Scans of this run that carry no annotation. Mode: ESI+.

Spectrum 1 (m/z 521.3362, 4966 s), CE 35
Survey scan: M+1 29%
184.973=0.339 | 503.427=1.000 | 504.401=0.104

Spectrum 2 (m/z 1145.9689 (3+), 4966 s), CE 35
827.164=0.233 | 969.481=0.326 | 1005.073=0.483 | 1005.772=0.342 | 1062.160=0.417 | 1062.910=0.234 | 1193.194=0.219 | 1222.680=0.213 | 1295.628=0.219 | 1296.519=1.000 | 1378.272=0.466 | 1422.388=0.295 | 1455.365=0.227 | 1473.337=0.938

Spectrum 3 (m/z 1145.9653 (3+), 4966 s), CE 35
969.131=0.359 | 1004.532=0.319 | 1005.355=0.555 | 1061.455=0.938 | 1062.120=0.490 | 1133.971=0.821 | 1221.802=0.738 | 1295.555=1.000 | 1296.390=0.820 | 1377.586=0.462 | 1421.809=0.991 | 1472.980=0.997 | 1473.851=0.311 | 1498.373=0.353

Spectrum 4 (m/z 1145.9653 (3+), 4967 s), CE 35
827.240=0.355 | 969.286=0.508 | 1004.773=0.229 | 1005.640=0.419 | 1062.074=0.315 | 1062.888=0.690 | 1134.195=0.266 | 1193.394=0.395 | 1222.915=0.520 | 1296.660=0.862 | 1313.438=0.375 | 1422.866=0.250 | 1455.436=0.262 | 1473.656=1.000

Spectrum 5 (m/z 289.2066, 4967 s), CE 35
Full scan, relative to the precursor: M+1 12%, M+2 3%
144.992=1.000 | 162.981=0.516 | 271.168=0.359

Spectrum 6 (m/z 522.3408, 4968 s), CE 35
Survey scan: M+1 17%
184.988=0.338 | 503.441=1.000 | 504.387=0.076

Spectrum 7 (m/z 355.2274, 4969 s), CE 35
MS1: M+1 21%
149.087=1.000 | 151.093=0.036 | 191.109=0.152 | 205.184=0.103 | 217.092=0.044 | 231.180=0.038 | 255.294=0.036 | 257.129=0.695 | 271.208=0.047 | 299.213=0.086 | 313.274=0.091 | 314.260=0.035 | 331.066=0.046 | 337.208=0.578

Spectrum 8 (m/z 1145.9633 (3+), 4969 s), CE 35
826.935=0.401 | 969.210=0.529 | 1005.146=0.869 | 1062.004=0.586 | 1062.792=0.363 | 1193.144=0.453 | 1222.049=0.532 | 1222.898=0.385 | 1296.181=1.000 | 1378.109=0.598 | 1378.941=0.504 | 1422.211=0.585 | 1455.146=0.371 | 1473.200=0.884

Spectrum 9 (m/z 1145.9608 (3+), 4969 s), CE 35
968.372=0.478 | 969.229=0.423 | 1127.953=0.418 | 1133.958=0.406 | 1221.528=0.553 | 1222.581=0.363 | 1296.079=0.927 | 1377.712=0.420 | 1378.398=0.375 | 1422.074=0.409 | 1455.622=0.583 | 1472.452=0.402 | 1473.259=1.000 | 1498.733=0.323

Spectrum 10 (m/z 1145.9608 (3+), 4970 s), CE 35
969.290=0.335 | 993.394=0.335 | 1005.358=0.752 | 1062.067=0.330 | 1062.699=0.620 | 1193.642=0.538 | 1222.177=0.752 | 1222.951=0.438 | 1296.027=0.465 | 1296.714=0.930 | 1312.808=0.346 | 1378.498=0.395 | 1473.331=0.626 | 1474.051=1.000

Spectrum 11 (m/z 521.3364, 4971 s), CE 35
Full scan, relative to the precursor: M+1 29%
185.009=0.381 | 503.432=1.000 | 504.414=0.176

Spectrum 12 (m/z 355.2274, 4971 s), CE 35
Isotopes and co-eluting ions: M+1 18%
148.966=0.895 | 151.050=0.057 | 191.157=0.166 | 205.070=0.135 | 255.234=0.096 | 257.154=1.000 | 271.276=0.056 | 281.328=0.056 | 299.223=0.120 | 313.276=0.271 | 314.291=0.079 | 326.394=0.103 | 331.102=0.145 | 337.261=0.718

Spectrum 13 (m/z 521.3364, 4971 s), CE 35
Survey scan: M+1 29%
184.986=0.309 | 186.062=0.087 | 504.418=1.000 | 505.482=0.262

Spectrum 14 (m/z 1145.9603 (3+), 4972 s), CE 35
969.245=0.487 | 1004.889=0.632 | 1051.375=0.257 | 1061.349=0.292 | 1062.041=0.437 | 1062.644=0.265 | 1192.594=0.422 | 1193.270=0.338 | 1222.066=0.898 | 1295.631=0.756 | 1377.939=0.484 | 1426.996=0.284 | 1472.917=1.000 | 1473.654=0.652

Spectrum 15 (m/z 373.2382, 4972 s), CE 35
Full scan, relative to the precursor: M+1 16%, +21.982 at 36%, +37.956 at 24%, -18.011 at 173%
204.155=0.120 | 235.115=0.184 | 255.299=0.111 | 259.157=0.042 | 271.232=0.044 | 272.235=0.086 | 273.224=0.349 | 279.288=0.109 | 299.244=0.065 | 326.998=0.061 | 337.254=0.262 | 355.242=1.000 | 356.259=0.078 | 364.256=0.055

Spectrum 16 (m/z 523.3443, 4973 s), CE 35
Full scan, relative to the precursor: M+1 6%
184.998=0.340 | 186.088=0.089 | 504.407=1.000 | 505.471=0.348

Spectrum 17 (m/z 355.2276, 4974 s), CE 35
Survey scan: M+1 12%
149.062=1.000 | 151.071=0.060 | 191.123=0.145 | 205.115=0.089 | 231.101=0.056 | 257.132=0.783 | 267.068=0.061 | 271.262=0.064 | 295.304=0.070 | 299.216=0.112 | 313.231=0.322 | 314.323=0.103 | 331.038=0.183 | 337.318=0.734

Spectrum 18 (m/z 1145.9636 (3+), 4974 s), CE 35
969.316=0.358 | 1005.274=0.568 | 1061.959=0.385 | 1062.711=0.503 | 1193.661=0.396 | 1222.561=0.503 | 1296.135=0.494 | 1296.928=0.967 | 1313.327=0.312 | 1378.802=0.401 | 1422.670=0.345 | 1427.359=0.288 | 1473.651=1.000 | 1474.316=0.355

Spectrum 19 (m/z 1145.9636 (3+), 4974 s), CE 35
876.647=0.642 | 1003.942=0.469 | 1005.662=0.335 | 1061.119=0.446 | 1133.280=0.440 | 1134.094=0.606 | 1192.650=0.444 | 1221.455=0.676 | 1295.346=0.522 | 1296.277=0.400 | 1313.414=0.289 | 1377.561=0.406 | 1454.820=0.560 | 1472.692=1.000

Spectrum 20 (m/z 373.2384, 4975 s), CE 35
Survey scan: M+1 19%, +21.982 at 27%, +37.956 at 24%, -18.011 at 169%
175.127=0.075 | 191.084=0.131 | 203.241=0.064 | 249.254=0.058 | 254.756=0.071 | 259.214=0.050 | 273.164=0.230 | 281.218=0.065 | 313.112=0.061 | 327.347=0.051 | 337.327=0.110 | 354.408=0.184 | 355.263=1.000 | 364.111=0.122

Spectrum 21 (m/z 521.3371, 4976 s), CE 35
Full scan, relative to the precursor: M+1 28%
185.035=0.392 | 186.018=0.115 | 187.127=0.030 | 504.384=1.000 | 505.403=0.595

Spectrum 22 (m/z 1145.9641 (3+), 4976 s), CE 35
991.426=0.095 | 1004.078=0.106 | 1004.722=0.104 | 1061.697=0.135 | 1133.766=0.199 | 1191.878=0.155 | 1221.352=0.164 | 1222.267=0.174 | 1295.286=0.453 | 1311.889=0.092 | 1314.402=0.117 | 1454.005=0.106 | 1472.366=1.000 | 1473.158=0.314

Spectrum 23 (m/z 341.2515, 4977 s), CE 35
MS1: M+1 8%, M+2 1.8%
135.046=0.035 | 247.243=0.046 | 323.267=1.000

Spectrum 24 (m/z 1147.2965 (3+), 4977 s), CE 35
827.400=0.189 | 969.886=0.351 | 1005.572=0.185 | 1006.277=0.236 | 1062.854=0.676 | 1193.842=0.417 | 1222.688=0.283 | 1223.296=0.495 | 1296.607=0.426 | 1297.413=0.468 | 1313.303=0.303 | 1378.571=0.186 | 1455.998=0.240 | 1474.228=1.000

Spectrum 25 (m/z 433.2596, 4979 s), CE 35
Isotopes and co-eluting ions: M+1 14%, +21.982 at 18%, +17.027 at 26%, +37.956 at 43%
146.983=0.036 | 169.177=0.032 | 215.249=0.312 | 233.212=0.201 | 251.218=1.000 | 269.151=0.555 | 271.101=0.389 | 348.317=0.035 | 377.413=0.044 | 397.363=0.035 | 415.111=0.325

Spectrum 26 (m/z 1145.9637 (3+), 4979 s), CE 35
1048.405=0.320 | 1061.706=1.000 | 1121.225=0.246 | 1295.055=0.335 | 1295.772=0.923 | 1312.763=0.587 | 1421.794=0.480 | 1426.323=0.279 | 1454.283=0.338 | 1455.147=0.398 | 1472.326=0.995 | 1472.940=0.240 | 1499.155=0.368 | 1529.891=0.242

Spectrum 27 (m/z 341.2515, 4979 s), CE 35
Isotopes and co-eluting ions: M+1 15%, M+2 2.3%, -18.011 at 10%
120.954=0.031 | 135.018=0.044 | 247.251=0.059 | 305.268=0.033 | 323.254=1.000

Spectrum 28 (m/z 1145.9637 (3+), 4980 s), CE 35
827.078=0.312 | 969.904=0.466 | 1005.825=0.581 | 1062.608=0.650 | 1119.998=0.385 | 1134.577=0.299 | 1193.728=0.501 | 1222.546=0.502 | 1223.328=0.521 | 1296.943=1.000 | 1378.896=0.421 | 1422.604=0.364 | 1427.275=0.442 | 1474.004=0.993

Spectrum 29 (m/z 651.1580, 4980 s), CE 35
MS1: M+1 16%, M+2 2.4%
271.090=1.000 | 433.163=0.088 | 475.271=0.032 | 519.157=0.695 | 565.127=0.058 | 633.090=0.064

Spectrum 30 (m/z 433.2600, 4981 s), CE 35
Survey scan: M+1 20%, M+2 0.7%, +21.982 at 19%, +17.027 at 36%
146.956=0.154 | 215.194=0.179 | 233.185=0.216 | 251.190=1.000 | 269.138=0.324 | 271.168=0.180 | 414.453=0.103 | 415.311=0.239

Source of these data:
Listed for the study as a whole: Petroselinum crispum, blank sample
MS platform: LTQ-FT (Thermo Fisher Scientific)
Sample: organism: Petroselinum crispum; treatment: cultivation shelf grown, 15N labeled; cultivar: Paramount
Project: LC-MS analysis of parsley
